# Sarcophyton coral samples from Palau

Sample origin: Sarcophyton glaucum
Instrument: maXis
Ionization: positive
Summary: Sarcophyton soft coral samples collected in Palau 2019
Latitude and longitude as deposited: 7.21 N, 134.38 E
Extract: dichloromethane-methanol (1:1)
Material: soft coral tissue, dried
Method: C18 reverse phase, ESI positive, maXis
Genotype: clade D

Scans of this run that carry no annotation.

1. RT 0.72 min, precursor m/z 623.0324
Ion m/z,int [%]
289.930,5
331.943,10
351.951,7
393.962,17
413.970,11
415.966,9
455.981,14
457.979,5
475.989,16
477.985,27
540.004,83
541.005,9
558.016,25
623.031,100

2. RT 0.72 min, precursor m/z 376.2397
Ion m/z,int [%]
93.036,16
105.038,17
107.054,19
119.054,20
133.072,23
145.074,18
157.077,23
161.071,17
169.077,16
183.094,19
255.123,16
289.127,16
317.124,16
376.238,100

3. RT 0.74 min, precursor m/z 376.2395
Ion m/z,int [%]
91.021,25
105.038,22
107.055,28
119.056,31
123.051,27
143.058,30
145.075,50
147.053,22
157.075,36
175.089,31
183.095,25
317.126,41
374.191,28
376.239,100

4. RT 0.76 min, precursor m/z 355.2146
Ion m/z,int [%]
81.035,10
93.037,10
95.055,14
105.040,11
107.053,12
133.073,13
143.058,13
145.075,21
147.054,9
153.063,18
159.092,10
171.093,11
251.109,13
355.215,100

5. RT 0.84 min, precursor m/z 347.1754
Ion m/z,int [%]
93.037,36
105.038,53
119.055,59
123.051,35
131.058,43
135.053,54
145.075,57
149.070,42
157.078,39
159.091,46
161.073,43
163.049,100
165.067,34
171.093,37

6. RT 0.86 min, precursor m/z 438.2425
Ion m/z,int [%]
192.080,6
206.099,9
207.105,16
261.120,4
276.145,100
277.148,18
346.228,8
358.226,18
359.231,5
360.206,28
361.214,7
374.225,8
375.228,6
392.235,6

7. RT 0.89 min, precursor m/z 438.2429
Ion m/z,int [%]
133.073,10
206.096,17
207.105,26
276.144,100
277.148,13
346.224,11
358.227,22
360.207,37
361.215,12
374.221,14
375.168,9
377.146,10
405.186,10
435.196,19

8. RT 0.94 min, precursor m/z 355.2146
Ion m/z,int [%]
93.036,10
95.053,10
105.039,15
111.048,13
119.056,11
121.071,11
125.065,10
131.056,12
133.073,10
135.053,13
145.072,12
157.077,15
197.110,10
355.213,100

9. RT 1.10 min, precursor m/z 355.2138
Ion m/z,int [%]
93.036,7
95.017,6
106.043,7
133.073,7
145.074,6
149.072,8
151.052,7
153.067,9
159.055,9
183.090,6
211.053,8
225.062,6
301.129,43
355.214,100

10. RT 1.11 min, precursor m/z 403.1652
Ion m/z,int [%]
107.055,9
119.056,9
331.140,7
357.159,8
358.229,100
359.136,9
359.231,28
369.159,11
373.194,7
385.152,7
387.174,8
401.151,7
401.187,17
403.168,25

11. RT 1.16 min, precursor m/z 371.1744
Ion m/z,int [%]
93.036,11
100.940,10
105.037,13
121.033,8
123.052,11
131.056,10
133.075,20
136.964,8
243.080,8
247.915,9
315.144,8
327.143,8
369.159,30
371.173,100

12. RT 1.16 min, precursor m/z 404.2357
Ion m/z,int [%]
105.038,5
121.072,5
143.059,5
147.055,5
170.131,7
175.087,4
189.070,4
192.083,5
234.127,4
343.142,4
358.228,100
359.231,22
360.245,4
371.174,5

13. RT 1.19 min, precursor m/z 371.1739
Ion m/z,int [%]
95.053,16
107.056,11
121.073,12
133.074,16
135.052,13
145.043,16
145.073,9
149.032,9
203.117,9
297.983,15
327.151,11
355.177,13
369.158,43
371.174,100

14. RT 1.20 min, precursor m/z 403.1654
Ion m/z,int [%]
105.038,8
135.054,15
331.140,9
357.123,12
357.158,15
358.227,31
359.177,12
359.229,8
369.158,100
370.163,17
371.174,9
373.150,10
401.185,10
403.171,21

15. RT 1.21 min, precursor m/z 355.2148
Ion m/z,int [%]
93.037,8
107.054,12
119.058,7
131.058,14
139.047,15
149.069,11
157.079,7
167.047,18
171.092,10
173.072,10
177.069,9
187.089,7
221.068,9
355.215,100

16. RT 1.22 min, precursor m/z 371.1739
Ion m/z,int [%]
119.055,13
131.056,11
135.051,9
135.089,10
145.075,9
149.070,10
203.047,10
299.146,9
327.145,13
355.178,13
369.155,20
369.194,12
369.227,8
371.174,100

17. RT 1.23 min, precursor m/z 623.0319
Ion m/z,int [%]
269.921,5
289.930,6
331.944,10
351.949,6
393.963,15
413.970,10
415.965,12
455.982,16
475.988,18
477.985,30
540.004,83
541.007,9
558.015,26
623.031,100

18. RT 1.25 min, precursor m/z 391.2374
Ion m/z,int [%]
105.039,7
107.055,7
133.073,10
161.073,8
315.145,11
343.137,9
355.186,7
357.158,9
359.173,8
359.209,7
371.173,12
389.182,42
389.220,23
391.237,100

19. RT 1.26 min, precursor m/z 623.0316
Ion m/z,int [%]
289.929,5
331.942,9
351.949,7
393.962,17
413.971,11
415.963,10
455.982,16
457.978,5
475.990,17
477.985,30
540.004,81
541.005,8
558.016,26
623.032,100

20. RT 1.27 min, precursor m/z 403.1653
Ion m/z,int [%]
107.054,20
171.094,12
183.093,12
257.062,18
301.131,12
353.164,13
357.153,12
369.159,100
370.161,32
373.153,17
387.172,12
401.153,16
401.186,16
403.165,50

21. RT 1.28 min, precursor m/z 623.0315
Ion m/z,int [%]
289.930,6
331.942,10
351.950,7
393.963,23
413.970,13
415.966,10
455.983,17
457.980,6
475.989,17
477.985,35
540.004,91
541.007,10
558.016,27
623.032,100

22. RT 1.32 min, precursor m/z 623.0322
Ion m/z,int [%]
289.930,4
331.943,9
351.951,7
393.963,17
413.970,12
415.965,12
455.981,18
457.979,4
475.990,19
477.985,33
540.004,89
541.006,10
558.015,24
623.032,100

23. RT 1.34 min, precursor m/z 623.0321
Ion m/z,int [%]
331.942,7
351.952,6
393.963,16
413.970,9
415.965,8
455.982,15
457.978,6
475.989,18
477.984,31
478.988,4
540.004,75
541.009,9
558.015,27
623.031,100

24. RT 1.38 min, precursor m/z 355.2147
Ion m/z,int [%]
107.055,11
121.071,14
123.051,10
131.057,15
147.050,9
153.070,8
158.081,13
159.091,11
161.069,14
171.093,8
185.112,10
299.149,10
353.167,8
355.212,100

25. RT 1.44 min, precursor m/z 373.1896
Ion m/z,int [%]
133.074,13
147.053,8
159.087,12
171.093,17
175.051,9
175.085,8
297.174,9
301.134,9
315.125,10
353.957,11
355.167,9
357.215,9
371.174,93
373.188,100

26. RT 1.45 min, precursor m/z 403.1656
Ion m/z,int [%]
105.039,6
159.010,6
179.016,6
245.065,9
257.062,7
329.119,8
341.156,7
357.157,11
369.158,100
370.164,19
371.163,8
387.171,6
401.179,11
403.168,15

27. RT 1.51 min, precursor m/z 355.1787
Ion m/z,int [%]
93.037,15
119.058,15
131.057,16
153.063,9
155.061,7
157.079,16
159.052,16
161.072,8
197.075,8
213.143,7
225.099,9
243.123,7
353.152,8
355.178,100

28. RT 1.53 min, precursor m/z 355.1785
Ion m/z,int [%]
93.034,6
95.052,8
105.039,6
107.053,10
109.070,5
119.054,6
121.073,5
135.052,7
137.067,6
149.070,9
169.079,7
175.089,5
235.109,5
355.179,100

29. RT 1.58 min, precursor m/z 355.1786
Ion m/z,int [%]
91.019,9
107.053,10
133.075,14
146.082,11
157.076,15
159.091,13
175.087,10
181.075,10
189.068,11
190.104,9
197.106,11
265.027,12
353.162,12
355.177,100

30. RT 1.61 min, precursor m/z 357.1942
Ion m/z,int [%]
95.051,4
96.021,3
105.037,5
145.040,5
149.072,3
155.061,3
163.050,4
176.052,3
182.075,4
183.097,4
192.123,3
355.183,22
355.214,34
357.193,100

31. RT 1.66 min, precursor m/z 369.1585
Ion m/z,int [%]
107.054,8
109.035,6
117.041,6
119.055,6
131.058,5
133.074,8
135.050,4
145.075,5
149.071,5
159.093,5
161.076,5
189.106,5
247.917,4
369.158,100

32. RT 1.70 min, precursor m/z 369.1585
Ion m/z,int [%]
91.020,9
93.037,14
100.941,10
105.038,8
119.059,7
133.074,13
135.052,9
147.055,8
151.051,7
159.091,9
161.076,7
169.079,7
187.089,7
369.157,100

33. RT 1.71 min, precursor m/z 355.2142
Ion m/z,int [%]
95.015,8
105.038,8
121.068,10
133.075,8
143.057,9
145.075,9
148.994,8
153.064,11
159.092,11
163.089,11
211.130,10
275.109,10
329.163,8
355.214,100

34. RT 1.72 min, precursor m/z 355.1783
Ion m/z,int [%]
107.053,10
121.071,9
133.074,14
145.073,10
149.069,8
153.068,16
161.108,12
173.110,11
180.073,8
183.094,9
255.076,9
275.111,10
353.161,11
355.179,100

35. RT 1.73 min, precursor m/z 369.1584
Ion m/z,int [%]
93.037,9
95.053,5
107.055,5
119.058,6
121.036,7
131.057,6
133.074,8
147.055,6
147.093,5
149.071,5
151.047,5
157.078,5
159.089,5
369.159,100

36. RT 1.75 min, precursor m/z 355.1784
Ion m/z,int [%]
93.037,10
105.037,5
107.052,6
109.033,6
109.069,7
135.052,7
145.073,6
149.072,6
153.066,5
171.092,10
183.096,8
275.112,5
353.161,5
355.179,100

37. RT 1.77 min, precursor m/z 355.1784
Ion m/z,int [%]
93.038,3
106.041,4
109.069,4
114.979,4
125.032,4
135.053,4
143.058,6
145.073,6
149.073,4
159.090,5
175.087,5
180.071,4
353.167,4
355.178,100

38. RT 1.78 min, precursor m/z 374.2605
Ion m/z,int [%]
93.036,14
105.038,22
107.054,18
119.056,23
131.058,17
133.072,20
145.074,19
147.091,13
159.090,24
166.064,15
177.069,18
317.122,16
372.176,17
374.262,100

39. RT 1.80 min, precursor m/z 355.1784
Ion m/z,int [%]
93.036,5
105.038,4
107.054,6
111.052,4
133.073,6
143.056,4
145.072,4
147.055,5
148.023,4
157.074,4
159.092,4
163.043,4
171.092,4
355.180,100

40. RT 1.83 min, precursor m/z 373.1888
Ion m/z,int [%]
119.055,9
143.060,13
159.091,7
171.095,13
175.051,6
247.916,9
301.126,9
301.161,13
315.147,11
327.149,11
329.158,7
341.166,19
371.175,43
373.189,100

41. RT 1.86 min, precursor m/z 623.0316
Ion m/z,int [%]
331.943,9
351.950,6
393.962,14
413.972,11
415.966,11
455.982,13
457.978,5
475.990,16
477.985,32
478.985,5
540.004,78
541.007,9
558.015,26
623.032,100

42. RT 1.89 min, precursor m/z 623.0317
Ion m/z,int [%]
331.943,9
351.951,5
393.964,16
413.971,11
415.966,11
455.983,14
457.979,5
475.990,16
477.984,29
540.004,79
541.008,9
558.015,25
559.017,4
623.032,100

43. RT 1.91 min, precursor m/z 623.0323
Ion m/z,int [%]
289.930,5
331.944,9
351.950,8
393.963,18
413.970,13
415.965,11
455.982,15
457.977,6
475.990,17
477.985,30
540.004,82
541.007,10
558.015,25
623.032,100

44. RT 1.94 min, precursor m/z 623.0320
Ion m/z,int [%]
289.930,4
331.943,9
351.949,6
393.964,15
413.968,9
415.967,8
455.982,13
475.989,18
477.985,29
478.981,4
540.004,77
541.010,8
558.014,23
623.031,100

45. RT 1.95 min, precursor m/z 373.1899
Ion m/z,int [%]
58.921,7
123.049,7
129.041,8
133.073,8
135.051,7
159.090,7
287.109,7
313.128,8
315.144,7
327.145,19
341.156,13
353.158,9
371.173,44
373.190,100

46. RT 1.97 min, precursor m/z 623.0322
Ion m/z,int [%]
269.923,5
289.929,4
331.942,9
351.950,7
393.963,16
413.972,12
415.967,10
455.984,14
475.990,18
477.985,28
540.004,84
541.007,10
558.014,25
623.031,100

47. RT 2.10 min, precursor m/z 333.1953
Ion m/z,int [%]
93.037,58
105.038,90
107.054,69
119.056,79
121.035,61
121.072,67
131.057,75
133.073,78
143.059,71
145.074,100
157.076,74
159.093,79
171.093,78
209.112,60

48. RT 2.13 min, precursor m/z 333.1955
Ion m/z,int [%]
93.036,49
105.039,57
107.054,62
119.055,87
121.071,62
131.057,50
133.074,68
145.075,100
147.090,49
157.077,91
161.073,62
171.093,47
173.109,50
195.095,47

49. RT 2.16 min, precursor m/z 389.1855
Ion m/z,int [%]
133.073,8
203.051,7
275.110,11
287.111,8
327.185,8
331.143,9
341.168,12
355.173,9
359.179,10
370.163,9
373.187,9
387.168,33
387.208,25
389.185,100

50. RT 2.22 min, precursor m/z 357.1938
Ion m/z,int [%]
105.039,8
109.036,8
119.056,6
121.071,11
143.059,6
155.061,10
157.078,7
159.092,7
173.074,6
239.131,7
339.188,6
355.177,60
355.215,73
357.194,100

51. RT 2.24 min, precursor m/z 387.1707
Ion m/z,int [%]
105.038,19
121.035,20
137.069,21
313.196,20
341.126,47
341.165,34
343.182,24
353.162,49
355.141,22
359.182,30
371.178,21
385.157,42
385.191,95
387.172,100

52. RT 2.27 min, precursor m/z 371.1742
Ion m/z,int [%]
105.038,8
161.072,8
181.077,7
187.055,9
189.067,11
257.098,10
327.146,8
339.145,8
341.163,18
353.165,8
354.172,15
355.178,15
369.162,11
371.173,100

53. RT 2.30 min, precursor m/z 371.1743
Ion m/z,int [%]
93.036,8
107.056,9
143.060,8
157.075,11
175.051,7
187.053,17
259.114,9
327.143,29
327.176,8
332.922,9
341.159,7
354.174,26
369.161,25
371.175,100

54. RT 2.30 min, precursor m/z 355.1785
Ion m/z,int [%]
91.019,9
105.037,11
109.069,11
122.984,9
133.073,23
143.057,23
161.074,9
165.065,9
173.110,12
313.211,9
337.159,10
341.174,9
353.174,10
355.180,100

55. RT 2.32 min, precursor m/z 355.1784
Ion m/z,int [%]
109.034,11
109.069,5
117.038,8
119.056,6
131.057,7
133.076,8
145.075,11
159.093,6
161.109,7
169.077,6
171.094,6
173.110,5
175.089,6
355.178,100

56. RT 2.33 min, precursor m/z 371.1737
Ion m/z,int [%]
105.038,11
119.054,12
121.071,18
129.041,11
131.057,11
133.072,21
145.075,16
149.033,10
157.074,14
159.092,15
327.145,16
354.168,17
369.158,12
371.171,100

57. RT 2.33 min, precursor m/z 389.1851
Ion m/z,int [%]
119.056,9
163.049,9
203.048,15
275.110,100
276.114,14
331.175,16
343.177,10
355.154,8
355.179,8
359.177,13
373.187,10
387.167,21
387.206,22
389.186,50

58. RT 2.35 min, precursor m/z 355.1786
Ion m/z,int [%]
81.034,5
95.016,5
105.038,4
107.055,5
121.035,5
123.054,4
131.062,4
133.074,5
143.056,3
169.077,4
185.109,5
195.097,4
353.164,4
355.178,100

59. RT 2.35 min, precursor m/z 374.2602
Ion m/z,int [%]
95.052,14
105.038,16
121.070,14
145.075,20
147.053,12
157.076,10
161.071,18
169.078,18
171.093,11
177.069,11
189.071,19
203.085,11
372.176,17
374.261,100

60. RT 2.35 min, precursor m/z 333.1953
Ion m/z,int [%]
105.038,98
107.054,87
119.056,89
131.057,70
133.073,82
135.053,74
143.060,67
145.074,100
149.070,71
159.092,90
161.072,76
171.093,99
173.073,69
177.069,73

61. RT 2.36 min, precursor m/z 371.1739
Ion m/z,int [%]
95.053,8
105.039,10
121.071,10
133.073,10
145.076,10
161.067,8
163.052,10
173.034,14
257.102,11
339.148,8
341.155,9
369.160,11
369.187,13
371.174,100

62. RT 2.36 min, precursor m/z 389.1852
Ion m/z,int [%]
133.073,6
163.052,9
175.089,6
189.067,7
203.047,23
275.111,100
276.115,11
343.176,6
357.159,10
359.176,9
371.172,9
373.188,11
387.181,12
389.184,40

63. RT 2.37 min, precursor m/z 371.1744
Ion m/z,int [%]
105.037,11
107.053,14
119.058,11
143.059,8
147.092,9
155.060,9
159.093,9
161.073,8
173.035,23
247.914,11
257.099,23
369.159,12
369.194,11
371.173,100

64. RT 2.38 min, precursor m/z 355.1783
Ion m/z,int [%]
95.050,11
119.057,5
121.071,7
131.057,7
133.069,6
145.073,13
151.084,9
159.088,5
161.070,7
165.066,5
171.097,6
190.958,5
353.163,6
355.179,100

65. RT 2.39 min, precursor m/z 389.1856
Ion m/z,int [%]
105.037,9
107.054,11
149.068,10
161.074,9
163.049,9
203.049,46
275.111,100
276.114,28
301.128,10
331.138,10
371.176,12
387.171,30
387.201,16
389.185,58

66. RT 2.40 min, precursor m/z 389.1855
Ion m/z,int [%]
143.059,13
159.054,15
161.074,15
163.050,17
203.047,41
275.111,100
276.117,18
331.185,16
353.160,18
359.179,15
373.191,21
387.168,45
387.211,30
389.184,89

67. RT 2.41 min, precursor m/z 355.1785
Ion m/z,int [%]
105.037,20
119.058,30
131.058,13
135.093,10
147.091,17
149.071,13
159.094,13
173.110,13
175.087,10
183.095,12
185.073,10
185.109,16
341.172,10
355.179,100

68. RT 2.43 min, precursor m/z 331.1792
Ion m/z,int [%]
93.036,61
105.039,87
107.054,64
119.056,98
121.071,69
131.057,76
133.073,99
135.053,92
143.059,75
145.075,80
149.071,91
157.075,62
161.071,95
177.069,100

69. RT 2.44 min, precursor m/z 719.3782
Ion m/z,int [%]
173.034,10
189.066,9
257.098,18
339.145,10
353.163,20
354.170,15
369.158,51
370.165,72
371.174,100
372.177,22
373.190,30
375.207,8
647.321,8
717.364,9

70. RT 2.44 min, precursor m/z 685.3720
Ion m/z,int [%]
173.033,2
257.099,2
339.183,11
340.188,2
341.199,8
354.172,1
355.180,2
355.211,1
357.193,2
369.157,5
371.176,4
373.188,3
622.030,2
685.372,100

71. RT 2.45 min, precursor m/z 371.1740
Ion m/z,int [%]
105.038,14
173.034,100
189.065,18
201.069,16
257.099,69
271.119,25
273.134,15
309.170,21
325.129,86
339.148,32
353.163,15
354.167,20
369.160,20
371.174,100

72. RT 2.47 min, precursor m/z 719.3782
Ion m/z,int [%]
173.034,6
257.098,13
325.129,20
339.146,11
353.161,15
354.169,11
355.178,8
369.159,50
370.166,45
371.174,100
372.177,22
373.189,39
375.205,9
387.169,6

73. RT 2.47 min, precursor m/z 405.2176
Ion m/z,int [%]
107.053,13
143.059,13
145.075,15
159.095,10
163.086,10
173.077,10
183.098,10
327.181,20
357.161,20
371.170,16
373.189,100
374.196,15
403.201,35
405.218,58

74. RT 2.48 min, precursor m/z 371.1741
Ion m/z,int [%]
173.033,5
201.068,2
231.116,2
257.101,4
271.117,2
325.129,100
326.134,18
327.138,4
337.167,3
339.148,16
340.146,3
369.161,4
371.174,27

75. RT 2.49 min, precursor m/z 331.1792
Ion m/z,int [%]
93.037,52
105.038,53
119.056,82
123.050,61
131.057,64
135.052,62
145.074,100
157.076,99
159.092,91
161.072,80
171.094,70
173.073,53
175.088,60
177.069,63

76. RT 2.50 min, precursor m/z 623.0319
Ion m/z,int [%]
289.929,7
331.942,9
351.950,7
393.963,18
413.969,13
415.964,11
455.982,18
457.976,5
475.987,19
477.985,34
540.004,89
541.007,10
558.016,30
623.032,100

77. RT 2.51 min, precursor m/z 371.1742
Ion m/z,int [%]
173.033,7
189.066,3
257.100,5
271.112,3
311.152,2
325.129,100
326.134,17
327.140,3
339.148,12
353.159,4
369.156,3
371.175,12

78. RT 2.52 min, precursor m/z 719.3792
Ion m/z,int [%]
173.035,6
257.099,9
325.130,39
339.146,9
353.163,10
354.168,9
360.205,12
369.159,33
370.165,28
371.173,100
372.178,22
373.188,19
375.206,7
389.185,6

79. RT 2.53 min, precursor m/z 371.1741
Ion m/z,int [%]
107.055,4
121.072,4
131.057,4
135.054,3
173.033,15
189.065,4
257.098,15
325.130,100
326.133,14
327.141,5
339.146,15
353.158,4
369.163,11
371.174,28

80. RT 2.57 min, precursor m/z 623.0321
Ion m/z,int [%]
289.929,5
331.943,10
351.951,4
393.963,15
413.971,10
415.965,12
455.982,15
457.977,4
475.989,12
477.984,29
540.003,89
541.006,9
558.013,25
623.031,100

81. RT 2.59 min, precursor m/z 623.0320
Ion m/z,int [%]
289.930,7
331.943,10
351.951,7
393.964,18
413.970,12
415.965,11
455.983,17
457.979,4
475.989,21
477.985,32
540.004,84
541.005,11
558.014,29
623.032,100

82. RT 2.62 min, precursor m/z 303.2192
Ion m/z,int [%]
93.036,80
95.016,58
95.052,61
105.038,68
107.054,93
119.056,66
121.072,74
133.073,87
145.074,78
147.090,65
159.092,54
163.087,100
175.090,92
303.218,58

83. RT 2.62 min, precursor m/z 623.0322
Ion m/z,int [%]
289.930,5
331.944,9
351.950,6
393.963,15
413.970,10
415.964,10
455.983,16
457.981,4
475.990,15
477.985,28
540.004,85
541.007,10
558.016,29
623.031,100

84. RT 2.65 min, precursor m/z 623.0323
Ion m/z,int [%]
290.912,5
331.942,9
351.951,6
393.963,17
413.970,11
415.966,13
455.982,15
457.978,5
475.988,17
477.984,33
540.005,83
541.004,9
558.015,26
623.032,100

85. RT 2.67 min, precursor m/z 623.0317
Ion m/z,int [%]
289.929,6
331.942,8
351.949,9
393.964,24
413.969,14
415.964,10
455.982,16
457.978,6
475.990,22
477.985,33
540.004,84
541.008,8
558.015,29
623.032,100

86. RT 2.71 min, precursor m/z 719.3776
Ion m/z,int [%]
339.187,6
355.178,8
357.196,8
369.157,22
370.161,6
371.175,49
372.178,15
373.190,100
374.193,16
375.207,12
385.191,7
387.169,9
389.187,12
401.188,12

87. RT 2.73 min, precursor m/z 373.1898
Ion m/z,int [%]
119.057,5
132.037,4
161.070,4
283.152,8
285.167,5
313.130,6
314.137,5
325.128,16
327.146,41
328.147,8
341.161,34
342.166,6
371.173,24
373.189,100

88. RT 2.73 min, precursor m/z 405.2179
Ion m/z,int [%]
105.038,3
107.057,3
161.071,3
327.181,6
345.157,8
357.163,3
369.155,2
371.176,3
373.189,100
374.192,17
375.193,3
389.193,2
403.203,9
405.218,46

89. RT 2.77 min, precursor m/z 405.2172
Ion m/z,int [%]
107.052,7
109.072,6
131.057,7
145.073,6
175.089,8
345.157,81
346.163,14
357.160,6
371.175,11
373.189,100
374.189,18
389.181,6
403.201,46
405.217,55

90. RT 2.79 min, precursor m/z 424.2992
Ion m/z,int [%]
95.053,10
131.059,6
145.079,7
163.089,6
189.105,6
224.103,7
283.191,6
327.152,6
335.099,6
367.182,7
394.282,8
395.294,7
422.214,11
424.300,100

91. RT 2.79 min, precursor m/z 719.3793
Ion m/z,int [%]
325.132,14
353.159,13
355.178,21
357.192,14
369.158,35
371.175,100
372.178,16
373.190,70
374.191,13
375.208,16
385.190,29
387.170,13
389.185,19
403.237,24
